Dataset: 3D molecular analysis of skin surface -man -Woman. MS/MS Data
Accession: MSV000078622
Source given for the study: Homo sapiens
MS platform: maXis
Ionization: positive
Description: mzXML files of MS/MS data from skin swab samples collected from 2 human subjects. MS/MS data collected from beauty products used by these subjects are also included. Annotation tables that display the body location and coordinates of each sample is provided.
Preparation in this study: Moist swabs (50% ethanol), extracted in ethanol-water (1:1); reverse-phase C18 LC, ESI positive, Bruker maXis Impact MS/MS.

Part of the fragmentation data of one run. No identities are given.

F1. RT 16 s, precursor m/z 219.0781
strong (>30%): 217.1918 203.0495 161.0306 149.0056 97.0119 206.0375 147.1148 204.0561 207.0240
medium (5-30%): 158.1178 200.1369 133.0391 192.0570 204.0857 217.1009 177.0606 109.0270 165.1523 201.0866 173.0538 200.1904 113.0102 145.9562 111.8666 131.9992 177.0088 197.0325 200.0553

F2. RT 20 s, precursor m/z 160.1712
strong (>30%): 116.0722 142.1210 114.0552 113.0249 117.0410 143.1262 104.0713

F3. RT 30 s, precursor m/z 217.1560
strong (>30%): 215.0913 201.1259 173.0825 93.0934 156.9663

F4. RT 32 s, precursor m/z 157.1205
strong (>30%): 112.0286 111.0389 110.0723

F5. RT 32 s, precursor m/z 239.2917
strong (>30%): 237.1416 217.0010 221.0114 181.0835 177.0021 223.0453 209.0355 195.0992 137.1065 197.9247 201.0892 209.0067 218.9781 213.0882 159.9644 182.9519
medium (5-30%): 179.2194

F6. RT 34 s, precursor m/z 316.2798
strong (>30%): 120.9652 206.9149 205.9829 244.2164 259.0270 252.8486 118.9299 204.0116 253.2451

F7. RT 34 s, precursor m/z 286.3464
strong (>30%): 250.0783 242.0509 116.1086 267.1338 257.2528 201.9761 191.9327 271.1947 259.0719 146.1147 271.9324 267.0883
medium (5-30%): 145.0128

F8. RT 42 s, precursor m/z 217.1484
strong (>30%): 206.0714 95.0890 215.0649 139.0728 174.9907 197.0773 145.9296 176.9703 158.9643
medium (5-30%): 176.9306

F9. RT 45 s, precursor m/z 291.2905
strong (>30%): 160.1334 158.1218 273.2153 161.1418
medium (5-30%): 142.9786 251.9698 136.8364 140.1025 132.0596 102.0936 130.9837 128.1324 94.0731 143.1262 266.2175

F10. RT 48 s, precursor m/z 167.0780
strong (>30%): 125.9861 136.9412 151.0967 151.0234 123.0090 110.9719 121.9740 144.9602 124.0728 164.9171 149.9640 143.9940

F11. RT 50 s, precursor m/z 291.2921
strong (>30%): 160.1320 260.7623 141.1099 158.1175 132.0653 142.1281 183.0944 179.0728 175.9764 197.9861 273.2184 289.2924 274.2241 201.1794 229.7814 244.0205 140.1100 289.1266 161.1365 144.0989 289.1641 135.1193 173.8974 270.2779 160.0599 241.9486 213.8846 185.1382

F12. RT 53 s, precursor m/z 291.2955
strong (>30%): 273.2128 160.1317 209.0872
medium (5-30%): 107.9595 171.1012 251.0325 274.2242 274.7285 94.0056 183.1699

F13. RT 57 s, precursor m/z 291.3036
strong (>30%): 160.1348 179.0705 161.0611 142.1164 271.1688 249.1418 209.1105
medium (5-30%): 234.0146 274.2311 272.0739 273.2077 289.2049

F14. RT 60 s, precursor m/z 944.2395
strong (>30%): 816.8817 235.0627 822.3731 678.8456 184.1002 239.0914 811.5051 603.9742 697.3532 463.2321 898.8740
medium (5-30%): 819.9783

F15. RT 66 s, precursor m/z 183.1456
strong (>30%): 141.9575 159.9688
medium (5-30%): 181.0685 97.9744 92.9130 165.0984 140.9538 142.9586 112.9592 118.9429 136.9690 123.0420 98.9734 181.1772 129.9882 153.8434 75.0163 95.0832 139.0423 157.9749 139.9635 160.9662

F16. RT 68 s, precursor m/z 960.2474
strong (>30%): 164.1002 860.9127 716.9348 115.0348 339.4034 814.8521 819.8523 957.9970 824.7421 884.6012 601.0092 630.8431 867.0068 696.7905 555.8903 809.3406 901.1475 517.7658 249.0284 953.5979
medium (5-30%): 726.6961 767.2058

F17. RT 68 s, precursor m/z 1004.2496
strong (>30%): 943.9899 317.1065 646.8156 879.9269 945.0167
medium (5-30%): 944.1169 554.2078 889.7698 837.6268 946.6068 945.9945 883.1348 709.6550 786.7790 709.7610
weak (<5%): 645.5461

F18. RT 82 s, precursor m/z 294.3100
strong (>30%): 160.1386 254.8873 246.9387 150.9501 153.0351 273.0856 182.0408 197.0328 254.8587 232.0251 233.8928 139.0378 206.9867 270.0754 137.0856 161.1368 218.0429 148.0259 219.8978
medium (5-30%): 165.1241 256.9180

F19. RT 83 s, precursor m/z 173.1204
strong (>30%): 90.9159 132.0033 141.9670 119.0146 162.0474 155.1048 153.0351 115.0797

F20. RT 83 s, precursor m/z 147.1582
strong (>30%): 138.1219 128.9830 129.1164 131.9511
medium (5-30%): 141.1360

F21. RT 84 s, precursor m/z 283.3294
strong (>30%): 157.1584 97.0706 236.9948 239.0146 193.9991 158.9645 171.1743 251.2316 152.1135 178.9693 267.9282 97.1020 213.1843 241.1604 247.2328 149.0177 185.1006 262.9973

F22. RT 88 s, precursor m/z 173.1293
strong (>30%): 156.9665 166.9368 171.0521 158.1128 155.0999 148.0236

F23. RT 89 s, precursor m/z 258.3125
strong (>30%): 164.9836 241.0029 238.0344 118.0788 112.0077 149.0178 130.9680 216.9689 103.0772 131.1547 130.8837 256.2552 197.0748 233.0204 88.8822

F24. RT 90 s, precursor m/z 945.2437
strong (>30%): 860.0263 908.1324 688.8568 803.2847 843.7944 755.9883 916.9802 804.5089 817.7124 941.0322 722.6795 792.9249 806.7792 878.1102 756.9515 770.9478
medium (5-30%): 755.9282 509.2221 622.9301

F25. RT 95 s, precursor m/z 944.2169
strong (>30%): 831.4136 878.5291 451.0864 815.8303 674.9633 538.0823 205.1587 694.8284 752.7260 831.8612 367.2014 710.3339 565.6301 779.1685
medium (5-30%): 722.7974 366.2032

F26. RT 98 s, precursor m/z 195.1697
strong (>30%): 114.9389 151.9393 154.9833 128.0222 193.0038 192.9823 175.9449 189.1368 130.9997 127.0425 148.0041

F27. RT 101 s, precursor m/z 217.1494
strong (>30%): 97.1059 143.8651 144.0847 201.1118 142.1163 215.0562 209.0212 199.9453 144.1015

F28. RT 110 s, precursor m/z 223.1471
strong (>30%): 141.9583 186.0222 143.9631 182.9601 159.9684 137.0461 208.1420
medium (5-30%): 207.0297 97.9843

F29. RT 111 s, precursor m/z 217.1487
strong (>30%): 144.0813
medium (5-30%): 132.9863 157.0462 143.9511 195.8142 174.9987 117.0518 182.0569 101.9510 184.9355 200.9991 165.0040 172.9909 145.0825 183.1054 144.1039 148.0066 175.9661 203.2536

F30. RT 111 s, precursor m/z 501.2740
strong (>30%): 183.0974 301.9397 393.9062 499.3032 323.2267 235.0018 423.1840 276.9330 458.8702 404.1687 499.2587 304.9552 218.8899 499.1609 282.9586 337.6612
medium (5-30%): 244.9666 499.1920
